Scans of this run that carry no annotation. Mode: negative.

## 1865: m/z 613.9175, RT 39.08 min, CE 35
305.7553 (434), 465.4747 (198), 544.0546 (111), 551.8235 (150), 554.5517 (219), 556.2029 (412), 567.7737 (165), 569.8311 (999), 581.8259 (438), 591.3249 (238), 595.3731 (939), 605.2936 (370), 606.2834 (164)

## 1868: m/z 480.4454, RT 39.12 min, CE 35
281.1161 (239), 282.0841 (128), 304.9793 (77), 330.1478 (188), 412.2692 (292), 413.1206 (266), 417.8911 (256), 423.3531 (232), 434.2128 (744), 435.0283 (173), 436.7909 (999), 445.2166 (119), 463.1043 (643)

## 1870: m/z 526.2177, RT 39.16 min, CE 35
334.0204 (308), 436.9971 (459), 440.8840 (212), 446.2377 (153), 452.1886 (231), 457.9081 (255), 480.3876 (215), 481.0168 (212), 482.0641 (165), 482.8670 (559), 493.9965 (144), 507.6939 (999), 508.3857 (194)

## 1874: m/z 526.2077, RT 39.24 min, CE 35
226.2779 (189), 378.2264 (375), 414.9548 (145), 436.4799 (789), 452.0366 (180), 462.1857 (77), 463.4755 (61), 470.7397 (86), 480.0862 (86), 481.9925 (94), 490.2886 (94), 498.2877 (86), 502.9136 (114), 504.2949 (999), 507.9506 (632), 519.3785 (171)

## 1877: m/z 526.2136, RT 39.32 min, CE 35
414.0563 (92), 437.3889 (194), 438.9752 (269), 458.0770 (227), 471.6982 (509), 479.9082 (774), 481.9168 (184), 484.0703 (184), 490.2469 (165), 508.4116 (417), 509.3691 (999), 516.9774 (493)

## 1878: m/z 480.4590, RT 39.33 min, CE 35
219.0481 (78), 276.0892 (64), 277.0640 (165), 286.0776 (60), 300.3020 (64), 331.1757 (115), 337.1060 (101), 382.7029 (178), 404.8425 (46), 407.1326 (59), 411.8688 (119), 434.0019 (999), 434.7692 (67), 436.4287 (169), 444.8076 (61), 453.0794 (114), 461.8068 (87), 463.2404 (274), 471.3690 (55)

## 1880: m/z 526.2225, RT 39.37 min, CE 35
310.0073 (315), 379.8100 (386), 424.7290 (290), 441.7344 (590), 445.2433 (613), 445.9634 (752), 455.0153 (233), 458.0959 (233), 465.0519 (559), 474.5572 (989), 479.7912 (999), 480.4293 (426), 481.8616 (310), 498.2441 (328), 503.0695 (173), 507.4998 (116), 508.2745 (194)

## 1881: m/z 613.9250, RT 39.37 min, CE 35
313.9484 (355), 441.2181 (466), 454.0071 (119), 468.2462 (999), 560.8351 (700), 567.8655 (444), 568.9075 (511), 591.3204 (659), 591.9525 (158), 595.5806 (416), 599.2786 (316), 605.2211 (380)

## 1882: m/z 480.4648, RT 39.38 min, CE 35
266.1494 (579), 329.9086 (110), 367.1772 (202), 383.1074 (240), 406.3770 (220), 412.2859 (368), 412.9519 (495), 415.1255 (129), 418.8405 (111), 421.2820 (184), 433.9839 (805), 434.8606 (861), 436.7674 (368), 441.2242 (999), 452.3543 (202), 461.7520 (281), 462.3947 (370), 463.3110 (336), 471.8935 (571)

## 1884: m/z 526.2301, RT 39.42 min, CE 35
189.9728 (265), 280.8378 (70), 425.2136 (171), 452.0704 (150), 453.2184 (311), 458.1541 (388), 479.7999 (644), 481.4090 (535), 482.3387 (206), 490.3038 (78), 502.9854 (999), 507.3907 (156), 517.8521 (140)

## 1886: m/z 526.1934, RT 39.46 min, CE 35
405.9778 (185), 435.5225 (629), 443.7615 (63), 465.5026 (357), 472.8231 (346), 479.6791 (999), 480.8050 (339), 482.7413 (107), 496.4648 (178), 507.5720 (694), 508.8240 (116), 516.3185 (155)

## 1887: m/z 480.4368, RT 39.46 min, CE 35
247.0495 (515), 281.0225 (279), 312.0913 (256), 330.9588 (321), 394.0076 (68), 396.9180 (144), 412.3487 (565), 418.9802 (156), 423.7780 (194), 434.4546 (160), 435.3954 (999), 436.3075 (146), 444.2453 (127), 460.2011 (93), 461.8515 (484), 462.8291 (270)

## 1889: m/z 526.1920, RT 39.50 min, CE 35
237.1005 (166), 450.0887 (117), 451.7181 (78), 454.1254 (146), 471.1076 (177), 480.4400 (292), 490.3582 (137), 491.3212 (117), 497.9631 (127), 507.8099 (999)

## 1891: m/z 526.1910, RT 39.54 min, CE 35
325.2671 (344), 403.2381 (320), 422.0942 (260), 435.9519 (287), 453.2165 (204), 458.2712 (287), 462.1868 (219), 479.9798 (999), 481.4478 (880), 482.0591 (229), 485.5640 (260), 498.0919 (273), 507.1434 (109), 507.8560 (763), 508.8450 (539)

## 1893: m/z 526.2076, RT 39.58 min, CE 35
356.1269 (100), 359.2020 (454), 430.4380 (253), 440.8233 (208), 442.8715 (323), 457.9503 (522), 458.6519 (202), 463.7487 (252), 479.8026 (538), 480.7868 (219), 481.7285 (999), 482.8559 (185), 500.9164 (457), 507.6895 (268), 516.3393 (857)

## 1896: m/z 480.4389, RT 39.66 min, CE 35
261.0652 (181), 374.3904 (235), 406.1372 (235), 412.8445 (150), 433.7954 (999), 434.8022 (402), 435.8510 (407), 437.1584 (523), 452.2433 (110), 454.0691 (122), 461.8488 (853), 462.5089 (444), 466.1894 (117), 470.9082 (596), 472.0780 (455)

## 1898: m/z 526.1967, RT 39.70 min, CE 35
377.1741 (156), 407.3911 (253), 436.6788 (88), 453.9566 (107), 463.3878 (436), 479.8257 (860), 481.8342 (107), 491.0657 (107), 495.3074 (410), 497.0262 (175), 505.9742 (174), 507.8071 (999), 509.2037 (127)

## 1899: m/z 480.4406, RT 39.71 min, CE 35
224.0198 (599), 382.1272 (290), 387.2658 (255), 402.7046 (436), 412.2085 (822), 413.1829 (439), 417.0202 (237), 418.9301 (346), 423.2257 (309), 434.4089 (669), 436.9254 (164), 444.4340 (218), 459.9068 (999), 461.1215 (813), 461.9409 (643)

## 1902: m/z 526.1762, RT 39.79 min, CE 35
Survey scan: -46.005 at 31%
336.0273 (45), 442.1595 (213), 458.0090 (73), 466.9088 (337), 473.2361 (240), 489.9065 (70), 490.7875 (182), 497.2772 (59), 507.8506 (999)

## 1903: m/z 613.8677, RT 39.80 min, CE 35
259.3035 (228), 467.8793 (440), 518.9392 (585), 542.0103 (663), 568.0358 (999), 570.1116 (250), 590.5500 (205), 596.2878 (262)

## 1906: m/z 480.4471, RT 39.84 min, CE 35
278.9343 (121), 362.3735 (217), 384.0193 (113), 407.7661 (105), 417.0544 (251), 419.1418 (121), 420.8459 (368), 434.0553 (999), 434.7552 (192), 436.2711 (870), 450.0124 (647), 450.8894 (91), 461.8869 (330), 463.6830 (113)

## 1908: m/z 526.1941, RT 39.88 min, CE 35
376.1214 (91), 377.0393 (133), 395.2057 (225), 421.7053 (225), 454.0131 (91), 457.9050 (151), 469.1194 (91), 480.1982 (598), 481.8483 (371), 482.9565 (161), 485.2194 (156), 502.7936 (203), 507.8395 (543), 508.7726 (161), 517.5525 (999)

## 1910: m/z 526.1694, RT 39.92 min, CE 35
313.1868 (340), 380.3901 (436), 440.8690 (453), 453.2173 (999), 457.8323 (316), 458.9265 (592), 480.8347 (677), 484.9777 (250), 499.2346 (646), 509.1942 (407)

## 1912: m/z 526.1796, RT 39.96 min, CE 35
269.1410 (232), 384.2042 (999), 430.2158 (818), 433.1262 (232), 437.1055 (271), 446.1662 (624), 462.0270 (272), 480.0666 (776), 498.7282 (254), 506.4965 (752), 507.6596 (318), 509.0607 (376), 517.1340 (389), 524.1122 (389)

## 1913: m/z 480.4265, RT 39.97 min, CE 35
203.1945 (155), 331.0944 (124), 349.0091 (155), 365.3047 (217), 377.6737 (207), 411.8720 (124), 417.3246 (611), 420.0403 (395), 433.9876 (999), 435.2968 (797), 436.1415 (476), 436.9824 (155), 440.7163 (300), 444.0951 (260), 458.2235 (371), 461.0972 (280), 461.8191 (919), 462.9646 (580), 471.1076 (713)

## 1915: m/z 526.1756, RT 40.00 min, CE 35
151.0478 (267), 196.9422 (150), 317.0831 (234), 398.1124 (167), 436.3360 (530), 438.8963 (111), 442.2114 (184), 457.8846 (125), 458.8777 (209), 462.2861 (192), 463.6929 (117), 464.6874 (117), 480.2709 (447), 480.8950 (177), 481.9849 (233), 483.2224 (142), 487.9544 (91), 495.7631 (999), 507.7744 (474), 508.3752 (143), 511.0773 (151), 513.9514 (192), 517.5399 (579)

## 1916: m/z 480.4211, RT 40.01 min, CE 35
277.0037 (143), 299.8922 (263), 312.0841 (492), 331.1798 (132), 368.9316 (131), 389.1852 (121), 394.2105 (110), 404.2377 (80), 406.2231 (286), 416.2414 (253), 430.4466 (550), 433.7508 (613), 434.7101 (301), 436.1968 (537), 436.8575 (683), 440.2249 (264), 443.8401 (182), 458.7327 (891), 461.7690 (999), 462.9927 (456)

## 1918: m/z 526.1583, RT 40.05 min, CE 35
219.9830 (172), 277.1088 (575), 437.8215 (387), 444.2621 (186), 445.9458 (239), 479.9694 (106), 482.0806 (987), 495.3104 (603), 496.9188 (373), 502.4633 (266), 507.7005 (999), 508.3091 (749), 516.5757 (199)

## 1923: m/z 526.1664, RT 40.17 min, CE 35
340.3655 (174), 380.3555 (83), 397.8364 (91), 452.0358 (191), 457.9157 (249), 473.8735 (224), 479.8790 (999), 482.8400 (503), 486.8904 (117), 491.3364 (74), 508.0122 (968), 508.6866 (98), 509.6957 (99)

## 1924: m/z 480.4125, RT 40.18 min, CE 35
220.0485 (117), 280.9864 (200), 369.1313 (117), 395.1364 (295), 406.8318 (153), 434.4248 (961), 435.0641 (946), 436.1009 (367), 437.2695 (130), 445.0352 (129), 461.7255 (999), 462.7914 (587)

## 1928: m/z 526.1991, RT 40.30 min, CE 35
327.3145 (823), 438.8939 (299), 451.9089 (999), 457.1737 (777), 480.1104 (436), 480.8093 (290), 482.2018 (264), 483.1977 (875), 489.9243 (435), 494.2499 (799), 494.8904 (959), 502.9629 (772), 507.8681 (892), 509.2778 (362)

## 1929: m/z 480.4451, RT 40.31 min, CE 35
281.2615 (161), 308.1804 (198), 405.6512 (123), 406.8483 (235), 412.2955 (335), 421.8232 (328), 434.3014 (297), 436.2291 (247), 441.0075 (384), 441.8561 (222), 444.9951 (222), 451.7029 (282), 457.2675 (999), 461.6779 (887), 462.4173 (888), 463.5554 (309), 466.1349 (160), 472.0621 (213)

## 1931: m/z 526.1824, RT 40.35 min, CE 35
339.2982 (244), 373.9035 (337), 388.1823 (225), 465.9824 (549), 479.9582 (448), 480.8386 (276), 481.7086 (132), 485.3884 (163), 495.8021 (388), 507.7703 (999), 508.7064 (296), 517.3060 (122)

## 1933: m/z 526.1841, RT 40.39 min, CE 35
344.8500 (309), 399.3220 (509), 445.8248 (606), 467.2228 (463), 479.6653 (819), 480.5079 (835), 481.8001 (497), 485.0688 (257), 503.3591 (256), 504.4531 (498), 507.8657 (257), 509.3057 (187), 516.7026 (999)

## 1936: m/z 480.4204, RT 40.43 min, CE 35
219.1228 (157), 223.7435 (148), 346.0485 (491), 383.9896 (86), 388.1953 (138), 407.8166 (216), 408.7841 (250), 411.9830 (253), 418.0774 (510), 422.7852 (399), 427.3178 (139), 434.1374 (999), 435.9263 (482), 436.9647 (148), 444.5209 (157), 450.2711 (502), 452.4169 (111), 456.9946 (255), 459.9854 (112), 461.7132 (542), 462.7915 (733), 463.6848 (303)

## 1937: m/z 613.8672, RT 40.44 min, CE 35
490.9099 (248), 526.3909 (172), 533.4139 (211), 534.2042 (135), 545.0301 (384), 546.0740 (359), 550.7762 (446), 567.6532 (999), 568.5211 (430), 569.8452 (222), 575.2263 (308), 591.0018 (186), 592.2906 (619), 595.9255 (894), 604.8980 (999)

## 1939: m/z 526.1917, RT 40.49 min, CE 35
389.9359 (153), 452.2628 (107), 455.9406 (76), 458.8432 (176), 464.9091 (76), 480.1516 (999), 482.1596 (558), 490.3486 (398), 502.9674 (122), 507.7193 (535), 508.6627 (76), 509.3685 (408), 511.8098 (83)

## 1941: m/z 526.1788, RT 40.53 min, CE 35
303.2003 (299), 426.2431 (184), 470.9438 (219), 479.0738 (279), 479.7064 (964), 490.0464 (319), 507.8480 (999)

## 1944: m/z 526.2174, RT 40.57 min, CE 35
176.9613 (150), 410.1409 (110), 438.0604 (290), 458.7001 (83), 479.1918 (75), 480.2964 (590), 485.8884 (798), 502.9321 (91), 506.3724 (218), 507.9024 (999), 517.6263 (604)

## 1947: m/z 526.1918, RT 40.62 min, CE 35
191.1102 (177), 223.8936 (325), 394.1525 (360), 427.0665 (390), 434.0352 (143), 457.7473 (384), 458.9302 (532), 464.5579 (256), 479.8143 (703), 481.7767 (999), 482.4681 (256), 485.8555 (450), 495.4003 (531), 502.9529 (192), 508.2096 (785), 508.8370 (424), 517.2547 (785)

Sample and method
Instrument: LTQ-FT (Thermo Fisher Scientific)
Sample: blank injection
Data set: LC-MS analysis of parsley
Accession: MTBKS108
